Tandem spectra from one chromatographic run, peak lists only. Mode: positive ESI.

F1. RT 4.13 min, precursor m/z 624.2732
622.0288 [999]; 540.0052 [119]; 477.9902 [62]; 558.0166 [61]; 261.0889 [59]; 215.1389 [45]; 413.9772 [37]; 393.9732 [33]; 233.0944 [33]; 455.9848 [32]; 541.0076 [30]; 475.9925 [28]; 415.9715 [26]; 201.1231 [24]

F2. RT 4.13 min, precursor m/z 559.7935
258.1429 [999]; 136.0756 [979]; 201.1237 [979]; 129.1000 [894]; 143.1183 [824]; 215.1385 [792]; 445.2789 [758]; 286.1405 [751]; 197.1263 [701]; 185.1281 [683]; 147.1128 [674]; 110.0703 [642]; 131.0822 [540]; 102.0544 [516]

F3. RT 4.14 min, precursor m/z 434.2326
129.1020 [999]; 110.0719 [716]; 232.1393 [536]; 120.0806 [532]; 345.2231 [528]; 201.1227 [518]; 173.1265 [471]; 175.1187 [463]; 197.1291 [418]; 155.0808 [413]; 226.1183 [368]; 158.0921 [344]; 183.1134 [343]; 215.1377 [328]

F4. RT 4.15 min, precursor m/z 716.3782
716.3804 [999]; 341.2190 [983]; 426.3077 [807]; 313.2207 [676]; 171.1124 [642]; 263.0869 [629]; 454.2987 [558]; 120.0811 [532]; 136.0761 [527]; 228.1322 [489]; 342.2188 [477]; 284.1981 [441]; 143.1180 [415]; 187.1417 [387]

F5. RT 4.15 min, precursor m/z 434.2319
129.1028 [999]; 345.2242 [858]; 175.1181 [575]; 120.0801 [473]; 110.0701 [462]; 173.1277 [455]; 209.0947 [432]; 200.1382 [429]; 232.1399 [426]; 136.0775 [419]; 201.1214 [395]; 197.1269 [388]; 226.1177 [317]; 244.1285 [299]

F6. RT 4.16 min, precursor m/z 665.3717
201.1228 [999]; 229.1183 [956]; 385.1889 [785]; 136.0768 [680]; 129.0994 [659]; 622.0256 [593]; 227.0990 [577]; 185.1649 [567]; 258.1414 [554]; 120.0820 [549]; 245.1270 [544]; 197.1301 [515]; 226.1174 [505]; 187.1445 [500]

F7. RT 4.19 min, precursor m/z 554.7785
243.1371 [999]; 120.0819 [941]; 244.0903 [931]; 215.1383 [838]; 197.1294 [804]; 136.0746 [764]; 201.1237 [678]; 157.1304 [648]; 130.0987 [601]; 199.1815 [596]; 234.1239 [596]; 147.1129 [593]; 170.0621 [551]; 171.1141 [548]

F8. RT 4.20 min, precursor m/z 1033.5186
435.1903 [999]; 599.3369 [670]; 1033.5197 [422]; 506.2256 [375]; 415.2183 [325]; 486.2539 [294]; 397.2072 [252]; 436.1925 [242]; 528.3007 [238]; 581.3235 [183]; 600.3408 [180]; 468.2469 [178]; 251.1041 [146]; 529.3028 [140]

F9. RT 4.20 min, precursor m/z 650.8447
650.8430 [999]; 230.0775 [767]; 143.1185 [652]; 171.1122 [640]; 244.1654 [607]; 568.3443 [500]; 325.1857 [487]; 458.3058 [404]; 232.1401 [383]; 465.2054 [372]; 215.1363 [370]; 129.1026 [340]; 359.1192 [332]; 110.0718 [326]

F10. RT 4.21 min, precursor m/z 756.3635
756.3643 [999]; 747.3575 [212]; 110.0718 [192]; 546.2825 [164]; 136.0773 [137]; 600.2928 [135]; 129.1024 [120]; 510.7637 [116]; 575.2955 [112]; 120.0812 [109]; 699.8157 [109]; 243.1255 [109]; 320.1577 [104]; 221.0941 [100]

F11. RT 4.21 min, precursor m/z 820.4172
376.1859 [999]; 263.1009 [956]; 561.2650 [853]; 660.3327 [811]; 820.4210 [658]; 285.1547 [623]; 235.1076 [606]; 632.3356 [525]; 257.1605 [458]; 445.2354 [428]; 533.2723 [426]; 120.0798 [376]; 447.2211 [371]; 562.2650 [341]

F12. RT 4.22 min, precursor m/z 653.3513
143.1182 [999]; 244.1656 [976]; 325.1879 [943]; 651.3461 [781]; 231.0968 [741]; 171.1118 [680]; 568.3414 [659]; 199.1069 [627]; 465.2117 [577]; 110.0704 [548]; 227.1031 [524]; 493.2039 [511]; 129.1029 [504]; 358.2097 [498]

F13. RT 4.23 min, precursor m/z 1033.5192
435.1895 [999]; 599.3390 [648]; 1033.5173 [453]; 506.2264 [362]; 528.3024 [278]; 415.2181 [260]; 486.2549 [244]; 436.1885 [242]; 600.3407 [229]; 397.2074 [152]; 468.2444 [139]; 581.3287 [127]; 487.2578 [105]; 507.2287 [101]

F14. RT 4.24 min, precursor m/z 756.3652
756.3608 [999]; 136.0752 [215]; 110.0721 [205]; 229.1150 [154]; 187.1432 [152]; 747.3539 [139]; 201.0885 [137]; 742.8629 [127]; 265.1179 [117]; 691.8430 [115]; 742.3743 [103]; 675.3334 [102]; 432.2453 [97]; 747.8455 [94]

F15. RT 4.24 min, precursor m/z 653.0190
143.1165 [999]; 244.1651 [689]; 325.1880 [503]; 147.1142 [487]; 110.0705 [457]; 129.1009 [430]; 202.0833 [420]; 650.8417 [413]; 393.6910 [408]; 651.3474 [407]; 230.0792 [391]; 338.2047 [388]; 493.2049 [373]; 346.1582 [353]

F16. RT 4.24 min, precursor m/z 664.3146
416.1961 [999]; 214.1175 [974]; 186.1227 [724]; 187.1434 [600]; 515.2635 [542]; 302.1523 [524]; 147.0758 [518]; 285.1549 [464]; 189.0697 [443]; 228.1340 [424]; 201.1226 [410]; 215.1365 [382]; 664.3109 [371]; 487.2688 [369]

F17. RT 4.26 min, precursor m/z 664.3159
186.1234 [999]; 246.1451 [834]; 187.1449 [797]; 416.1970 [717]; 147.0766 [655]; 515.2601 [621]; 189.0669 [489]; 228.1320 [481]; 214.1177 [453]; 169.0956 [412]; 129.1030 [401]; 215.1357 [378]; 622.0369 [358]; 130.0514 [352]

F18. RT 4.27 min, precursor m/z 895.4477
895.4427 [999]; 689.3266 [640]; 760.3601 [639]; 707.3334 [613]; 410.2361 [510]; 892.4677 [460]; 120.0825 [447]; 576.2460 [421]; 241.0876 [356]; 242.1484 [354]; 893.9259 [341]; 325.1891 [328]; 147.1131 [321]; 681.3346 [310]

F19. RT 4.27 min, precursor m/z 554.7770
201.1223 [999]; 129.1001 [454]; 110.0712 [382]; 147.1141 [358]; 155.0817 [336]; 215.1378 [299]; 120.0797 [279]; 183.1108 [259]; 173.1263 [253]; 183.1472 [250]; 213.0875 [238]; 342.2338 [233]; 211.1463 [214]; 316.1242 [201]

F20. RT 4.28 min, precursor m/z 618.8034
120.0809 [999]; 175.1181 [432]; 540.0055 [425]; 618.8034 [409]; 159.0909 [268]; 263.1016 [232]; 477.9886 [212]; 517.3108 [199]; 173.1280 [170]; 129.1027 [162]; 558.0140 [157]; 389.2119 [155]; 475.9933 [129]; 201.1230 [125]

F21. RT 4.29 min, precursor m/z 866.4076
866.4023 [999]; 333.1901 [280]; 491.2563 [252]; 129.1004 [180]; 433.1677 [141]; 534.2187 [132]; 486.2130 [130]; 159.0929 [127]; 344.1454 [118]; 263.1082 [117]; 516.2177 [110]; 102.0528 [106]; 434.2368 [104]; 314.0971 [101]

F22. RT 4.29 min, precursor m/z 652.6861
493.2005 [999]; 568.3419 [819]; 171.1141 [781]; 143.1185 [769]; 129.1022 [708]; 110.0714 [689]; 358.2083 [669]; 244.1651 [666]; 136.0743 [654]; 325.1878 [645]; 175.1187 [622]; 267.1118 [568]; 120.0810 [532]; 199.1085 [530]

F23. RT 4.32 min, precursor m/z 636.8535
173.1278 [999]; 201.1218 [607]; 260.1970 [369]; 136.0741 [320]; 129.1018 [315]; 229.1190 [300]; 235.1089 [259]; 186.1212 [245]; 259.0933 [241]; 147.1115 [236]; 283.1415 [235]; 185.1639 [234]; 301.1520 [212]; 499.2899 [208]

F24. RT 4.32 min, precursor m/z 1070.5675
1070.5682 [999]; 509.2732 [331]; 838.4232 [307]; 952.5073 [277]; 951.5132 [272]; 839.4411 [155]; 510.2666 [137]; 855.4810 [136]; 725.3425 [131]; 820.4138 [122]; 294.1773 [120]; 438.2368 [113]; 933.5022 [105]; 481.2707 [101]

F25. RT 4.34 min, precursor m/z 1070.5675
1070.5668 [999]; 838.4238 [384]; 951.5121 [320]; 509.2682 [262]; 952.5168 [247]; 855.4749 [195]; 839.4292 [162]; 725.3428 [129]; 510.2741 [114]; 726.3488 [114]; 953.5017 [107]; 294.1805 [94]; 438.2330 [93]; 793.4402 [93]

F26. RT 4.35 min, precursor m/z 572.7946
129.1026 [999]; 120.0809 [789]; 226.1180 [738]; 155.0809 [542]; 215.1387 [508]; 227.1746 [508]; 136.0741 [466]; 110.0696 [435]; 175.1221 [392]; 228.1315 [354]; 199.1403 [318]; 199.0692 [303]; 199.1086 [303]; 211.1422 [292]

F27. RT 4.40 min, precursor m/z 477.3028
284.1237 [999]; 199.1796 [908]; 120.0807 [771]; 155.0807 [689]; 129.1016 [459]; 397.2057 [455]; 159.0920 [402]; 227.1767 [375]; 256.1288 [313]; 200.1834 [272]; 110.0729 [228]; 218.1479 [216]; 175.1211 [215]; 243.1360 [209]

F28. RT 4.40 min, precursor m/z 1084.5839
1084.5848 [999]; 852.4425 [325]; 965.5298 [320]; 853.4489 [239]; 523.2899 [208]; 966.5165 [192]; 294.1780 [181]; 739.3594 [153]; 912.4852 [150]; 623.3296 [136]; 351.2052 [127]; 327.1597 [125]; 781.4070 [120]; 610.3166 [110]

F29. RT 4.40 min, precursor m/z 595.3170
120.0796 [999]; 110.0713 [994]; 136.0763 [823]; 229.1541 [811]; 183.1490 [775]; 217.0824 [709]; 129.1024 [648]; 215.1339 [623]; 159.0880 [620]; 217.1341 [618]; 201.1196 [613]; 251.1523 [567]; 211.1448 [559]; 169.1316 [537]

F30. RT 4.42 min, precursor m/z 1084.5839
1084.5829 [999]; 523.2867 [408]; 965.5283 [300]; 852.4440 [271]; 966.5355 [254]; 855.4896 [227]; 739.3698 [225]; 967.5471 [150]; 853.4395 [144]; 740.3896 [134]; 834.4437 [124]; 294.1784 [122]; 672.3618 [114]; 680.3657 [112]

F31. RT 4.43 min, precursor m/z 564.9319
136.0758 [999]; 237.1213 [992]; 187.1060 [725]; 110.0709 [666]; 120.0794 [618]; 129.1016 [528]; 229.1205 [489]; 215.1375 [486]; 265.1157 [383]; 207.1210 [365]; 235.1173 [348]; 185.0915 [331]; 201.1217 [321]; 118.0853 [303]

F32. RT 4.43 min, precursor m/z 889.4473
889.4522 [999]; 244.1289 [519]; 300.1557 [404]; 758.3517 [362]; 629.3022 [338]; 183.1107 [320]; 477.2063 [320]; 284.1501 [302]; 171.1132 [300]; 373.1736 [286]; 248.1192 [282]; 694.3151 [278]; 672.2946 [276]; 887.4814 [276]

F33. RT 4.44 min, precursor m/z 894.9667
215.1382 [999]; 187.1440 [974]; 316.1868 [601]; 298.1753 [406]; 344.1793 [299]; 558.3134 [281]; 639.3716 [257]; 443.2499 [250]; 411.2558 [224]; 540.3014 [218]; 787.4093 [212]; 326.1663 [202]; 342.2038 [175]; 429.2656 [175]

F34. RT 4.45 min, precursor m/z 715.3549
136.0761 [999]; 253.1165 [365]; 120.0807 [353]; 157.0964 [306]; 286.1389 [291]; 187.1073 [257]; 129.1021 [245]; 199.1815 [205]; 342.2038 [196]; 594.2339 [195]; 284.1210 [184]; 201.1232 [176]; 433.2085 [176]; 159.0906 [172]

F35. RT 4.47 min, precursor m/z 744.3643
283.1763 [999]; 402.1604 [580]; 529.2784 [574]; 247.1104 [528]; 260.0868 [524]; 129.1022 [331]; 186.1241 [269]; 515.2463 [267]; 530.2875 [238]; 384.1499 [236]; 313.1141 [213]; 331.1263 [191]; 374.1654 [177]; 403.1656 [168]

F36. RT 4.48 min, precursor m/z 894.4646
187.1439 [999]; 215.1379 [715]; 316.1849 [546]; 344.1783 [390]; 894.4670 [348]; 411.2587 [322]; 298.1792 [271]; 489.2664 [265]; 540.3001 [252]; 360.2241 [234]; 244.1341 [220]; 425.2322 [218]; 429.2654 [215]; 558.3066 [213]

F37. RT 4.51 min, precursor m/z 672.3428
258.1078 [999]; 283.1750 [911]; 187.0693 [890]; 263.1417 [807]; 197.1272 [705]; 129.1031 [614]; 247.1098 [610]; 201.1230 [603]; 169.1329 [554]; 173.1267 [541]; 159.0891 [490]; 186.1237 [490]; 245.0760 [489]; 529.2826 [476]

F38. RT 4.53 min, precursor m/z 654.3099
136.0753 [999]; 159.0916 [500]; 217.0803 [438]; 201.1229 [427]; 258.1448 [359]; 317.1852 [275]; 129.1019 [274]; 124.0881 [266]; 169.1322 [265]; 276.1548 [250]; 155.0828 [248]; 341.2151 [241]; 120.0804 [240]; 212.1000 [232]

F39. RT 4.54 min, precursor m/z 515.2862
120.0802 [999]; 129.1020 [762]; 110.0702 [459]; 126.0225 [413]; 136.0753 [401]; 462.2662 [384]; 201.1241 [361]; 175.1169 [340]; 215.1364 [321]; 271.0579 [286]; 337.2531 [286]; 171.1149 [245]; 159.0900 [232]; 173.1276 [226]

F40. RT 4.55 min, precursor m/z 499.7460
201.1228 [999]; 136.0752 [712]; 217.0815 [309]; 187.1425 [273]; 156.1012 [223]; 278.1525 [202]; 120.0806 [201]; 129.1027 [173]; 147.1121 [164]; 251.1015 [144]; 380.1439 [142]; 141.1021 [137]; 202.1258 [134]; 169.1327 [121]

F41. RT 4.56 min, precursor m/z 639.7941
175.1172 [999]; 120.0802 [974]; 635.2799 [938]; 187.0689 [923]; 185.1647 [806]; 215.1358 [783]; 104.0532 [752]; 200.1399 [716]; 229.1535 [704]; 129.1014 [691]; 369.1231 [641]; 201.0889 [593]; 136.0759 [586]; 506.2379 [576]

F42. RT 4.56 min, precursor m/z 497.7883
201.1227 [999]; 136.0755 [611]; 217.0817 [226]; 147.1123 [208]; 278.1531 [207]; 380.1444 [187]; 187.1433 [170]; 156.1008 [159]; 120.0814 [150]; 183.1120 [144]; 129.1023 [120]; 130.0842 [105]; 202.1267 [103]; 141.1005 [102]

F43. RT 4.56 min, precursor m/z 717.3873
299.1693 [999]; 272.1589 [959]; 344.1465 [758]; 183.1494 [663]; 415.1767 [571]; 169.1323 [560]; 446.2375 [522]; 101.0709 [520]; 143.1162 [515]; 486.2163 [511]; 187.1084 [498]; 243.1323 [471]; 120.0807 [456]; 136.0762 [432]

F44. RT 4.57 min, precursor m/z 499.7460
201.1228 [999]; 136.0752 [630]; 156.1009 [184]; 217.0815 [169]; 278.1520 [167]; 147.1126 [164]; 251.1015 [162]; 129.1019 [141]; 202.1270 [126]; 120.0798 [125]; 187.1444 [124]; 183.1124 [123]; 380.1428 [121]; 141.1023 [120]

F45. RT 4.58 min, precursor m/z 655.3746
147.0757 [999]; 212.1028 [994]; 136.0761 [751]; 471.2581 [641]; 325.1855 [559]; 201.1239 [506]; 130.0502 [504]; 296.1946 [501]; 413.2184 [372]; 173.1279 [349]; 215.1393 [336]; 213.0872 [321]; 260.1609 [318]; 183.1125 [294]

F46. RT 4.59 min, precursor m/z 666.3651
120.0813 [999]; 201.1212 [983]; 173.1291 [974]; 147.0755 [854]; 159.0904 [854]; 493.2375 [826]; 622.0267 [727]; 183.1119 [686]; 129.1011 [665]; 215.1381 [665]; 233.1641 [638]; 110.0708 [610]; 185.1585 [527]; 261.1621 [506]

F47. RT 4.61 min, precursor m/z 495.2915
120.0808 [999]; 233.1633 [560]; 129.1022 [537]; 187.1429 [495]; 201.1235 [408]; 175.1189 [396]; 110.0705 [375]; 159.0891 [363]; 389.2130 [321]; 204.1328 [312]; 200.1380 [285]; 228.1365 [264]; 143.1181 [253]; 186.0881 [217]

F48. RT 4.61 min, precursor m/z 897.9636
229.1541 [999]; 260.1233 [336]; 292.1286 [334]; 345.2109 [329]; 472.2764 [290]; 373.2079 [244]; 181.0984 [224]; 242.1138 [221]; 136.0755 [209]; 251.1041 [192]; 895.4619 [162]; 223.1063 [147]; 897.9671 [138]; 130.0862 [128]

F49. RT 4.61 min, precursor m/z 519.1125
271.0593 [999]; 272.0625 [240]; 120.0815 [112]; 129.1013 [93]; 159.0886 [80]; 201.1230 [76]; 185.0939 [72]; 175.1188 [64]; 233.1630 [55]; 197.1260 [47]; 199.1788 [43]; 273.0663 [42]; 215.1363 [40]; 136.0743 [40]

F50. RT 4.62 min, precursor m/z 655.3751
136.0755 [999]; 147.0762 [869]; 471.2594 [752]; 201.1209 [724]; 212.1032 [702]; 325.1826 [639]; 120.0805 [604]; 215.1368 [600]; 199.1802 [449]; 129.1026 [409]; 147.1142 [380]; 260.1634 [377]; 472.2548 [369]; 185.0910 [367]

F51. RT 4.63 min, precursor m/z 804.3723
486.2185 [999]; 344.1433 [868]; 415.1794 [759]; 599.2995 [584]; 231.0593 [350]; 250.1218 [310]; 487.2191 [307]; 696.2778 [301]; 582.2352 [275]; 458.2249 [254]; 143.1183 [230]; 185.1286 [216]; 129.1013 [215]; 316.1509 [215]

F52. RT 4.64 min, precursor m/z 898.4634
229.1547 [999]; 380.1447 [839]; 251.1056 [673]; 260.1214 [579]; 223.1081 [427]; 242.1157 [386]; 345.2108 [330]; 381.1500 [305]; 896.9368 [295]; 292.1274 [290]; 895.9368 [287]; 261.1273 [283]; 475.2266 [262]; 318.1645 [261]

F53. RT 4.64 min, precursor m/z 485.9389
215.1385 [999]; 294.1672 [824]; 136.0746 [820]; 175.1166 [786]; 173.1259 [723]; 201.1226 [635]; 110.0697 [597]; 159.0897 [592]; 235.1185 [562]; 266.1710 [558]; 249.1408 [542]; 243.1310 [538]; 187.1082 [525]; 199.1817 [517]

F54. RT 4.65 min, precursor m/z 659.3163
136.0758 [999]; 159.0910 [430]; 120.0802 [329]; 124.0854 [221]; 129.1039 [219]; 229.1180 [218]; 317.1901 [216]; 201.1240 [213]; 104.0531 [167]; 637.2468 [162]; 172.0727 [161]; 276.1581 [159]; 258.1503 [154]; 215.1379 [154]

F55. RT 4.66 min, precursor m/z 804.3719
415.1808 [999]; 486.2190 [869]; 344.1455 [868]; 171.1122 [588]; 284.1951 [492]; 599.3018 [477]; 231.0618 [417]; 696.2745 [405]; 316.1503 [337]; 582.2348 [325]; 201.1236 [288]; 143.1177 [287]; 250.1192 [252]; 328.1817 [252]

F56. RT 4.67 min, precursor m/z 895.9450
380.1447 [999]; 223.1075 [790]; 251.1028 [654]; 649.8393 [323]; 475.2227 [280]; 802.4394 [225]; 895.9371 [204]; 229.1557 [187]; 136.0748 [184]; 497.2383 [183]; 706.3783 [178]; 381.1486 [167]; 252.1048 [156]; 292.1263 [150]

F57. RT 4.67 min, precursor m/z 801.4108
171.1109 [999]; 284.1957 [873]; 328.1833 [441]; 486.2196 [382]; 143.1154 [368]; 344.1477 [350]; 175.1189 [228]; 185.1640 [225]; 213.1591 [222]; 157.1315 [215]; 458.2244 [202]; 696.2842 [192]; 136.0753 [185]; 361.2165 [179]

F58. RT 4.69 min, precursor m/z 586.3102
120.0801 [999]; 185.1642 [679]; 145.0964 [407]; 110.0720 [296]; 213.1596 [291]; 147.1104 [279]; 347.2289 [222]; 130.0849 [214]; 129.1033 [209]; 173.1281 [197]; 136.0765 [195]; 201.1213 [181]; 173.0891 [152]; 159.0909 [149]

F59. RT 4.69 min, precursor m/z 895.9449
380.1453 [999]; 251.1003 [578]; 223.1080 [460]; 649.8300 [381]; 129.0983 [321]; 689.3415 [252]; 493.2282 [243]; 235.1036 [233]; 247.1275 [225]; 893.4764 [218]; 803.4286 [210]; 475.2248 [205]; 185.0882 [201]; 476.2261 [193]

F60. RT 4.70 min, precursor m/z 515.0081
201.1225 [999]; 213.0869 [899]; 110.0712 [730]; 187.1077 [631]; 229.1173 [502]; 427.1805 [403]; 173.1249 [401]; 129.1021 [397]; 407.1710 [362]; 120.0821 [335]; 185.0915 [315]; 215.1028 [313]; 169.0953 [311]; 344.1430 [291]

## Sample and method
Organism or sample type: Mus musculus
MS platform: maXis
Preparation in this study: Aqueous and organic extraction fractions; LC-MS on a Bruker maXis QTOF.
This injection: extract: aqueous
Project: Mouse dataset
Tags: Mouse
